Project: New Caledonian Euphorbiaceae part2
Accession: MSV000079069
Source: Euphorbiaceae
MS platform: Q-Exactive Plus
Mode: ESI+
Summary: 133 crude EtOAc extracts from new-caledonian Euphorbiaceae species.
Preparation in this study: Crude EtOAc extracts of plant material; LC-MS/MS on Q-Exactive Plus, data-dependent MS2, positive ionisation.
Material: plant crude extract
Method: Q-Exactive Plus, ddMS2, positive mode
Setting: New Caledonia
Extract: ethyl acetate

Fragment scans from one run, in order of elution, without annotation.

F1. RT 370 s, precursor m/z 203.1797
# high (50-100%)
95.0859, 203.1794
# mid (10-50%)
81.0704, 93.0704, 105.0702, 107.0858, 109.1015, 119.0858, 121.1014, 133.1013, 147.1168, 161.1324, 175.1480
# low (0-10%)
123.1170

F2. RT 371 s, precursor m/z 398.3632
# high (50-100%)
60.0451
# mid (10-50%)
81.0704, 95.0859, 144.1384, 280.2635, 324.3258
# low (0-10%)
63.9898, 67.0549, 69.0705, 83.0861, 107.0858, 121.1013, 135.1171, 298.2739

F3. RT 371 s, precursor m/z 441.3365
# high (50-100%)
81.0704, 95.0859, 109.1014, 121.1012, 123.1171, 133.1011, 135.1168, 137.1325, 147.1169, 187.1481, 191.1795
# mid (10-50%)
107.0858, 119.0856, 161.1325

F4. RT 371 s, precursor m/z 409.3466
# high (50-100%)
81.0704, 95.0860, 107.0859, 109.1015, 121.1014, 135.1168, 145.1012, 147.1166, 149.1324, 201.1637
# mid (10-50%)
119.0857, 133.1012, 137.1325, 161.1325

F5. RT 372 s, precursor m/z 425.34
# high (50-100%)
81.0704, 95.0859, 107.0859, 109.1015, 121.1014
# mid (10-50%)
93.0703, 119.0857, 133.1012, 135.1169, 147.1169, 149.1326, 159.1167, 161.1326, 189.1638

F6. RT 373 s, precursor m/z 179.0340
# high (50-100%)
179.0338
# mid (10-50%)
177.0182
# low (0-10%)
95.0495, 96.9381, 123.0440, 137.9641, 151.0386, 155.9745

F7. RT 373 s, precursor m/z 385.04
# high (50-100%)
157.0416, 159.0386, 313.9923, 319.0739, 321.0705, 329.0158
# mid (10-50%)
256.1097, 277.0623, 291.0829, 293.0760, 297.0258, 320.0777, 325.0208, 329.0527

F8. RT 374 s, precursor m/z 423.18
# high (50-100%)
95.0859, 107.0858, 109.1014, 121.1013, 333.1117, 351.1224, 423.1801
# mid (10-50%)
81.0704, 133.1012, 135.1169, 147.1168, 187.1481, 203.1791, 405.1697

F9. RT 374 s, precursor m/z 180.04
# high (50-100%)
177.0183, 180.0371
# mid (10-50%)
178.0217
# low (0-10%)
95.0494, 116.9722, 123.0441, 151.0390, 163.0390

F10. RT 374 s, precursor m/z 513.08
# high (50-100%)
224.9691, 242.9798, 247.9852, 265.9958, 399.0012
# mid (10-50%)
333.0264, 343.0101
# low (0-10%)
206.9585, 266.9980, 293.9909, 315.0161, 361.0204, 400.0024, 417.0103

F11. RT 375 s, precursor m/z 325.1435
# high (50-100%)
135.0443, 149.0598, 171.0805, 188.0834, 203.1066
# mid (10-50%)
63.9932, 103.0547, 107.0494, 131.0494, 137.0599, 143.0857, 161.0596, 163.0755, 296.1040

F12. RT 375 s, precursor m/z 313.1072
# high (50-100%)
103.0547, 131.0494, 135.0442, 148.0519, 163.0756
# mid (10-50%)
135.0807, 137.0598, 149.0603, 161.0599, 165.0548, 176.0469, 195.0806, 218.8684, 223.0752

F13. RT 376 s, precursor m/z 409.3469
# high (50-100%)
81.0703, 95.0859, 107.0858, 109.1014, 121.1013, 133.1013, 135.1168, 145.1011, 161.1324, 191.1794, 201.1637
# mid (10-50%)
119.0857, 147.1168, 189.1638

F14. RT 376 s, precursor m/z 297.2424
# high (50-100%)
183.1379
# mid (10-50%)
57.0706, 67.0549, 69.0705, 71.0861, 81.0704, 83.0860, 95.0859, 109.1015, 121.1012, 169.1586
# low (0-10%)
57.0342, 93.0702, 107.0859

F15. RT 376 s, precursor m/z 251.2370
# high (50-100%)
81.0704, 95.0860, 169.1587
# mid (10-50%)
55.0550, 57.0342, 57.0706, 67.0549, 69.0705, 71.0862, 83.0861, 93.0703, 97.1016, 109.1015, 121.1014

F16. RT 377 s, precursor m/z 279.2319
# high (50-100%)
57.0706, 67.0549, 71.0861, 81.0704, 95.0859, 183.1380
# mid (10-50%)
69.0705, 93.0703, 107.0859, 109.1014, 121.1013, 123.1170, 135.1168, 141.1274

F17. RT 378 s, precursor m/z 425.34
# high (50-100%)
81.0705, 95.0860, 107.0859, 109.1015, 121.1014, 135.1170
# mid (10-50%)
123.1170, 133.1014, 137.1326, 147.1170, 149.1326, 161.1325, 189.1639, 191.1796

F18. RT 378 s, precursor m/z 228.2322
# high (50-100%)
228.2321
# mid (10-50%)
88.0762, 102.0917
# low (0-10%)
57.0706, 64.0272, 69.0706, 71.0861, 74.0606, 83.0861, 85.1017, 95.0860, 100.0761, 116.1073, 130.1227

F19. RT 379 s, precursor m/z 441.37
# high (50-100%)
81.0704, 95.0860, 109.1016, 137.1325, 187.1483
# mid (10-50%)
107.0859, 121.1014, 123.1171, 133.1014, 135.1170, 147.1170, 161.1328, 189.1641, 191.1797

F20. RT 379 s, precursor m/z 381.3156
# high (50-100%)
81.0705, 95.0860, 107.0859, 109.1015, 121.1014, 133.1014, 135.1169, 147.1170, 149.1326, 203.1796
# mid (10-50%)
123.1169, 137.1326, 161.1323, 175.1482

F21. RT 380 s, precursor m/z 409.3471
# high (50-100%)
81.0705, 95.0860, 107.0859, 109.1016, 121.1015, 135.1171
# mid (10-50%)
69.0705, 133.1014, 147.1170, 149.1327, 161.1324, 175.1484, 189.1639, 201.1640

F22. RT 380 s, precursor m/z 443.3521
# high (50-100%)
81.0704, 95.0859, 107.0858, 109.1014, 119.0857, 121.1014, 123.1170, 133.1013, 135.1169, 147.1168, 149.1325
# mid (10-50%)
161.1325, 187.1481, 203.1796

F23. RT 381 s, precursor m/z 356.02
# high (50-100%)
356.0169
# mid (10-50%)
311.9948, 320.0445, 339.9899, 340.9932, 341.9873
# low (0-10%)
266.9977, 291.0417, 302.0346, 305.0203, 312.9988, 313.9916, 321.0489, 322.0425

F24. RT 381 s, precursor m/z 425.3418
# high (50-100%)
95.0860, 107.0859, 109.1015, 121.1014, 133.1013, 135.1169, 147.1167, 149.1327
# mid (10-50%)
81.0704, 119.0858, 123.1171, 161.1325, 189.1640, 203.1794

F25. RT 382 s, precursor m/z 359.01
# high (50-100%)
359.0082
# mid (10-50%)
343.9844
# low (0-10%)
63.9942, 95.0860, 314.9955, 315.9899, 322.0404, 342.9903

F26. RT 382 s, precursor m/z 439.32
# high (50-100%)
81.0704, 95.0860, 107.0858, 109.1015, 121.1014, 203.1432, 203.1795
# mid (10-50%)
123.1170, 135.1170, 137.1325, 147.1168, 161.1325, 175.1483, 189.1639

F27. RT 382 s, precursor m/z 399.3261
# high (50-100%)
95.0860, 109.1015, 121.1014, 135.1169
# mid (10-50%)
64.0603, 81.0704, 107.0858, 119.0857, 123.1170, 133.1013, 147.1169, 149.1325, 191.1795, 296.2952

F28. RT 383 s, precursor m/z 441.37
# high (50-100%)
81.0704, 95.0860, 109.1015, 137.1325
# mid (10-50%)
107.0858, 121.1014, 123.1171, 133.1014, 135.1169, 147.1170, 149.1327, 161.1325, 187.1482, 191.1795

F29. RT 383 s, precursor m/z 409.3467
# high (50-100%)
81.0704, 95.0859, 107.0858, 109.1015, 121.1013, 135.1168, 145.1012, 161.1324, 201.1637
# mid (10-50%)
119.0856, 159.1169, 175.1481, 189.1637, 191.1792

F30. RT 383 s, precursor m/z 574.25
# high (50-100%)
243.0625, 543.1987, 544.2021, 574.2490
# mid (10-50%)
231.0624, 244.0660, 323.1251, 338.1481, 339.1525
# low (0-10%)
324.1286, 335.1242, 527.2025, 545.2025, 557.2139

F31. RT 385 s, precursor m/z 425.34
# high (50-100%)
81.0705, 95.0859, 107.0859, 109.1015, 121.1014, 135.1170
# mid (10-50%)
119.0857, 123.1170, 133.1013, 137.1326, 147.1169, 149.1325, 161.1325, 189.1639

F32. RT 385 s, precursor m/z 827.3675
# high (50-100%)
195.0629, 281.0995, 367.1364
# mid (10-50%)
209.0785, 295.1151, 297.1308, 381.1520, 383.1677, 453.1733, 467.1887
# low (0-10%)
211.0938, 282.1024, 469.2048, 553.2255

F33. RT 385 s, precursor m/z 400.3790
# high (50-100%)
60.0451
# mid (10-50%)
144.1384, 282.2791, 300.2900
# low (0-10%)
56.0502, 57.0706, 69.0705, 81.0704, 83.0860, 95.0861, 109.1015, 252.2686, 264.2688, 270.2791

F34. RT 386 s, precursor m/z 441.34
# high (50-100%)
81.0704, 95.0860, 107.0858, 109.1014, 121.1013, 147.1168
# mid (10-50%)
64.0755, 119.0858, 123.1170, 133.1011, 135.1168, 161.1325, 175.1483, 187.1479

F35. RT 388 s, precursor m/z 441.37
# high (50-100%)
95.0859, 107.0859, 109.1015, 119.0856, 121.1014, 133.1012, 135.1169, 145.1011, 147.1168, 149.1326, 159.1168, 161.1324, 187.1482, 201.1639

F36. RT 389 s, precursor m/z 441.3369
# high (50-100%)
81.0704, 95.0859, 107.0858, 109.1015, 119.0857, 121.1013, 133.1012, 135.1168, 145.1011, 147.1169, 149.1325, 159.1167, 161.1322, 175.1480

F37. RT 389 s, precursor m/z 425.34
# high (50-100%)
81.0704, 95.0859, 107.0858, 109.1014, 121.1013, 133.1012, 135.1168, 161.1325
# mid (10-50%)
69.0705, 119.0856, 123.1170, 147.1169, 149.1324, 189.1636

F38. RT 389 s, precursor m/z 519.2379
# high (50-100%)
189.0546, 223.0963
# mid (10-50%)
203.0701
# low (0-10%)
107.0858, 177.0542, 181.0860, 190.0584, 208.0727, 219.1021, 224.1000, 229.0867, 237.1123, 255.1013, 283.1335

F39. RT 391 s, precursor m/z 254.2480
# high (50-100%)
57.0706, 69.0705, 83.0860, 97.1016
# mid (10-50%)
55.0549, 71.0861, 81.0704, 95.0860, 100.0761, 111.1171, 114.0915, 121.1014, 135.1169, 149.1324

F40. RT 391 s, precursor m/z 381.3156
# high (50-100%)
81.0704, 95.0859, 107.0859, 109.1014, 119.0858, 121.1013, 133.1013, 135.1170, 147.1169, 149.1326, 161.1326, 203.1795
# mid (10-50%)
175.1483, 231.1742

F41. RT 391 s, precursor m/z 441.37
# high (50-100%)
81.0704, 95.0860, 107.0859, 109.1015, 121.1014
# mid (10-50%)
119.0858, 123.1170, 133.1014, 135.1170, 137.1327, 147.1170, 149.1325, 161.1326, 203.1792

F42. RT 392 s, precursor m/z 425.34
# high (50-100%)
95.0861, 107.0860, 109.1016, 121.1016, 135.1171, 149.1327, 191.1797
# mid (10-50%)
81.0705, 119.0859, 123.1172, 133.1015, 137.1327, 147.1171, 161.1328

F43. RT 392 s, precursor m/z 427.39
# high (50-100%)
324.3265
# mid (10-50%)
95.0861, 325.3297
# low (0-10%)
81.0705, 107.0859, 109.1017, 119.0859, 121.1016, 133.1015, 135.1172, 147.1169, 149.1326, 161.1327, 189.1641

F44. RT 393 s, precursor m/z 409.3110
# high (50-100%)
81.0705, 95.0861, 107.0861, 109.1016, 121.1016, 133.1015, 135.1171, 147.1171, 149.1327, 161.1327, 187.1485
# mid (10-50%)
119.0859, 159.1171, 201.1641

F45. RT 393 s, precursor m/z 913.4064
# high (50-100%)
195.0633, 281.1001, 367.1371
# mid (10-50%)
209.0790, 295.1158, 297.1316, 381.1527, 383.1680, 453.1743, 467.1901
# low (0-10%)
282.1035, 469.2059, 539.2117, 553.2271

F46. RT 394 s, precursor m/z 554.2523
# high (50-100%)
278.1152
# mid (10-50%)
64.0016, 223.0963, 299.1251
# low (0-10%)
83.0860, 89.0603, 95.0859, 181.0865, 209.0809, 224.0997, 277.1440, 279.1176, 300.1306, 554.2479

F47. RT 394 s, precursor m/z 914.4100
# high (50-100%)
195.0629, 281.0994, 367.1364
# mid (10-50%)
209.0785, 282.1031, 295.1151, 297.1301, 368.1399, 381.1519, 453.1729, 467.1881
# low (0-10%)
196.0663, 296.1187, 383.1677

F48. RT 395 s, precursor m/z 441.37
# high (50-100%)
81.0704, 95.0860, 107.0859, 109.1016, 121.1015, 133.1013, 135.1170
# mid (10-50%)
119.0858, 123.1170, 137.1325, 147.1169, 149.1326, 161.1325, 187.1483

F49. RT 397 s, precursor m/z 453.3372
# high (50-100%)
81.0705, 95.0861, 109.1017, 121.1017, 123.1172, 137.1328, 149.1327, 189.1642, 453.3372
# mid (10-50%)
107.0859, 119.0859, 135.1170, 175.1486, 407.3315

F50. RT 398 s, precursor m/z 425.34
# high (50-100%)
81.0705, 95.0861, 109.1016, 137.1326
# mid (10-50%)
107.0860, 121.1015, 123.1171, 133.1014, 135.1170, 147.1169, 149.1325, 161.1326, 191.1797, 217.1954

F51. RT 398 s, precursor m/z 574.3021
# high (50-100%)
263.1282
# mid (10-50%)
63.9968, 223.0969, 235.1333, 264.1312
# low (0-10%)
64.0006, 137.0599, 163.0759, 175.0755, 177.0911, 217.1229, 224.1002, 299.1260

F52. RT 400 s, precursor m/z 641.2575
# high (50-100%)
231.0628, 243.0628, 299.1252, 355.1518, 507.1989, 521.2143
# mid (10-50%)
223.0963, 275.0894, 297.1091, 313.1400, 341.1361, 357.1310, 533.2122, 535.2337

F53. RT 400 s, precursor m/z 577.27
# high (50-100%)
299.1254, 300.1288
# mid (10-50%)
301.1312
# low (0-10%)
284.1016, 285.1043, 577.2659

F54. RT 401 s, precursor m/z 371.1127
# high (50-100%)
107.0496, 167.0704, 217.0498
# mid (10-50%)
79.0549, 124.0521, 161.0599, 299.0915
# low (0-10%)
125.0602, 218.0533, 265.0859, 268.2633, 279.0657, 293.0810, 353.1025

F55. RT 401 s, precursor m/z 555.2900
# high (50-100%)
223.0967, 224.1001
# mid (10-50%)
181.0861, 182.0895, 209.0808, 225.1024, 237.1122, 238.1156
# low (0-10%)
133.1014, 191.0706, 205.0863, 210.0844, 219.1020, 278.1156

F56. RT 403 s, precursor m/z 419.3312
# high (50-100%)
95.0860, 107.0859, 109.1015, 121.1015, 133.1013, 149.0962, 419.3308
# mid (10-50%)
119.0857, 123.1171, 135.1170, 147.1170, 159.1169, 161.1326, 173.1325

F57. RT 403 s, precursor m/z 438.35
# high (50-100%)
81.0704, 95.0860, 107.0859, 109.1015, 121.1014, 123.1170, 133.1013, 135.1169, 147.1169, 149.1325, 161.1325
# mid (10-50%)
119.0858, 175.1482, 203.1795

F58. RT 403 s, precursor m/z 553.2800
# high (50-100%)
223.0964
# mid (10-50%)
181.0858, 209.0807, 224.0998, 237.1120
# low (0-10%)
107.0859, 133.1012, 182.0893, 191.0703, 193.0860, 195.1017, 205.0861, 208.0731, 219.1016

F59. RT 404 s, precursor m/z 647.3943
# high (50-100%)
177.0546
# mid (10-50%)
145.0285, 189.1637, 217.1586
# low (0-10%)
95.0859, 107.0860, 119.0857, 121.1013, 133.1013, 135.1169, 175.1481, 178.0579, 271.2055, 407.3302

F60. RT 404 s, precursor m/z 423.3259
# high (50-100%)
95.0860, 107.0859, 109.1015, 119.0858, 121.1014, 133.1013, 147.1169, 173.1327, 175.1118
# mid (10-50%)
81.0704, 135.1168, 159.1169, 161.1326, 201.1277

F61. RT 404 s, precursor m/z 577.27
# high (50-100%)
299.1253, 300.1287
# mid (10-50%)
301.1311
# low (0-10%)
253.0844, 269.0783, 270.0814, 284.1015, 285.1048, 577.2699

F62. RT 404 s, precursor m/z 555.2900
# high (50-100%)
223.0965, 224.0999
# mid (10-50%)
181.0859, 182.0893, 209.0806, 210.0843, 225.1021, 237.1122, 238.1155
# low (0-10%)
107.0859, 133.1013, 191.0703, 195.1021, 205.0860

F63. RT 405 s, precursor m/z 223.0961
# high (50-100%)
223.0964
# mid (10-50%)
135.0805, 155.9747, 178.0625, 181.0860, 208.0730
# low (0-10%)
105.0703, 123.0808, 151.0753, 153.0907, 156.9827, 161.0596, 165.0910, 177.9564

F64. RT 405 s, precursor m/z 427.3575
# high (50-100%)
81.0705, 95.0861
# mid (10-50%)
69.0706, 107.0859, 109.1016, 119.0858, 121.1015, 123.1172, 135.1171, 145.1015, 149.1327, 161.1329, 189.1639, 201.1642

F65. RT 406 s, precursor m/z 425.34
# high (50-100%)
81.0705, 95.0860, 109.1016, 121.1015
# mid (10-50%)
89.0602, 107.0859, 119.0858, 123.1171, 133.1013, 135.1170, 137.1326, 147.1169, 161.1327, 201.1640

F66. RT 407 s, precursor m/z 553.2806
# high (50-100%)
223.0967
# mid (10-50%)
181.0861, 209.0811, 224.1001, 237.1121
# low (0-10%)
107.0860, 133.1013, 182.0893, 191.0704, 195.1018, 205.0858, 208.0730, 219.1020, 238.1154

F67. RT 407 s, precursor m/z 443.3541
# high (50-100%)
81.0705, 85.0654, 95.0861, 107.0861, 109.1015, 119.0860, 121.1015, 133.1015, 135.1172, 161.1324, 187.1484, 201.1634, 205.1586
# mid (10-50%)
147.1172

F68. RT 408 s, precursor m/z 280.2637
# high (50-100%)
69.0706, 81.0705, 83.0861, 95.0860, 109.1015
# mid (10-50%)
55.0550, 57.0706, 67.0549, 97.1018, 121.1016, 123.1171, 133.1013, 245.2259, 263.2370

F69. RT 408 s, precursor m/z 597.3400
# high (50-100%)
513.2691, 531.2795
# mid (10-50%)
223.0958, 481.2202, 482.2146, 496.2405, 497.2388, 498.2444, 512.2746, 514.2682, 530.2859, 532.2967, 533.2947
# low (0-10%)
534.2961

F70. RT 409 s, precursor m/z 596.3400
# high (50-100%)
511.2721, 529.2830, 530.2864, 531.2921
# mid (10-50%)
480.2172, 481.2185, 495.2402, 496.2464, 497.2453, 512.2753, 513.2679, 532.3014, 533.2953
# low (0-10%)
482.2137

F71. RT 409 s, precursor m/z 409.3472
# high (50-100%)
95.0861, 107.0860, 109.1016, 119.0859, 121.1015, 133.1014, 135.1170, 161.1326, 187.1483
# mid (10-50%)
81.0705, 145.1013, 147.1171, 159.1171, 201.1640

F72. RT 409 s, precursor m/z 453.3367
# high (50-100%)
95.0860, 135.1168, 175.1481, 189.1637
# mid (10-50%)
81.0704, 107.0859, 109.1016, 119.0857, 121.1014, 147.1167, 149.1325, 203.1428, 213.1637, 407.3312

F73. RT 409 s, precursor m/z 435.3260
# high (50-100%)
119.0858, 175.1482, 189.1638, 201.1639, 213.1638
# mid (10-50%)
95.0859, 105.0702, 107.0859, 121.1015, 147.1167, 161.1324, 215.1792, 389.3195, 435.3257

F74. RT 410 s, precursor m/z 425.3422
# high (50-100%)
95.0861, 203.1433
# mid (10-50%)
81.0705, 107.0860, 109.1016, 119.0859, 121.1016, 123.1172, 133.1013, 135.1171, 137.1327, 187.1479, 189.1640, 201.1276

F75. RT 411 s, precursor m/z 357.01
# high (50-100%)
357.0105
# mid (10-50%)
341.9870
# low (0-10%)
268.9949, 313.9935, 340.9934, 342.9909

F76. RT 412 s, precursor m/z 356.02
# high (50-100%)
339.9904, 341.9875, 356.0172
# mid (10-50%)
340.9938
# low (0-10%)
64.0622, 64.0660, 266.9967, 322.9877

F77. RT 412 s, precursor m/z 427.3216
# high (50-100%)
85.0654, 95.0860, 107.0860, 109.1016, 121.1015, 133.1014, 135.1170, 145.1014, 147.1170, 149.1327, 159.1170, 161.1327, 173.1326, 187.1482

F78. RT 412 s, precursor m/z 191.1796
# high (50-100%)
95.0860, 121.1015, 135.1170, 191.1796
# mid (10-50%)
69.0705, 81.0705, 83.0862, 93.0703, 97.1016, 107.0860, 109.1015, 149.1327
# low (0-10%)
55.0550, 123.1170

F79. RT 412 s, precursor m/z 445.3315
# high (50-100%)
85.0654, 95.0861, 107.0859, 109.1016, 121.1015, 133.1014
# mid (10-50%)
81.0705, 123.1171, 147.1170, 149.1326, 159.1169, 173.1327, 175.1484, 187.1482

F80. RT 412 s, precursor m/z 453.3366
# high (50-100%)
63.9953, 81.0704, 95.0859, 107.0859, 109.1015, 119.0857, 121.1013, 135.1170, 147.1166, 175.1482, 189.1637
# mid (10-50%)
149.1326, 203.1432, 444.9187

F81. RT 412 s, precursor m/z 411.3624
# high (50-100%)
95.0860, 107.0859, 109.1015, 121.1015, 135.1170, 149.1326, 163.1483, 189.1639, 203.1796
# mid (10-50%)
81.0705, 119.0858, 133.1013, 175.1483, 177.1639

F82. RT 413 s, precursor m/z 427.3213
# high (50-100%)
81.0705, 85.0653, 95.0860, 107.0859, 109.1015, 119.0858, 121.1014, 133.1013, 135.1169, 147.1169, 149.1326, 161.1325, 173.1326, 175.1483

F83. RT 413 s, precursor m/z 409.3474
# high (50-100%)
95.0861, 107.0861, 109.1017, 119.0859, 121.1016, 133.1015, 135.1171, 147.1171, 161.1329, 187.1485, 189.1641, 201.1642, 203.1799
# mid (10-50%)
149.1328

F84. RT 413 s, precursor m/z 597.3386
# high (50-100%)
451.2320
# mid (10-50%)
118.9678, 264.0826, 296.0718, 434.1935, 449.2289, 450.2392, 452.2356, 467.2659, 469.2861, 494.2769, 513.2703, 531.2791, 533.2943

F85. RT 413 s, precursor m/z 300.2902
# high (50-100%)
62.0609
# mid (10-50%)
57.0707, 71.0863
# low (0-10%)
67.0550, 69.0706, 81.0705, 83.0863, 85.1019, 95.0861, 97.1019, 109.1018, 282.2793, 283.2630, 300.2918

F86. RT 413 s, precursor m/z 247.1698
# high (50-100%)
201.1642
# mid (10-50%)
133.1016, 202.1674
# low (0-10%)
69.0705, 95.0862, 105.0703, 107.0861, 131.0855, 145.1016, 147.1171, 159.1173, 173.1330, 203.1795, 247.1696

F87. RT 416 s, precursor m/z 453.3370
# high (50-100%)
95.0861, 119.0860, 135.1170, 175.1484, 189.1640, 203.1435, 453.3368
# mid (10-50%)
64.0676, 105.0705, 107.0861, 109.1015, 121.1016, 149.1328, 407.3314

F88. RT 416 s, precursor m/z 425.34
# high (50-100%)
81.0706, 95.0861, 137.1328
# mid (10-50%)
107.0861, 109.1017, 119.0859, 121.1016, 123.1173, 133.1015, 135.1171, 147.1171, 149.1329, 161.1328, 189.1639

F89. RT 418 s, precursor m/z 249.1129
# high (50-100%)
207.0661, 249.1130
# mid (10-50%)
165.0918, 179.0710, 195.0661, 207.1022, 221.1179, 231.1024
# low (0-10%)
63.9950, 137.0603, 165.0554, 179.1069, 189.0553, 189.0916

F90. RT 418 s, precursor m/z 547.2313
# high (50-100%)
299.1252
# mid (10-50%)
64.0382, 64.0418, 89.0604, 271.0941
# low (0-10%)
93.0702, 121.1016, 177.0562, 300.1289

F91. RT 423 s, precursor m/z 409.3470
# high (50-100%)
81.0703, 85.0653, 95.0859, 107.0858, 109.1014, 119.0858, 121.1012, 123.1167, 133.1012, 135.1167, 147.1166, 149.1324, 161.1322, 203.1792
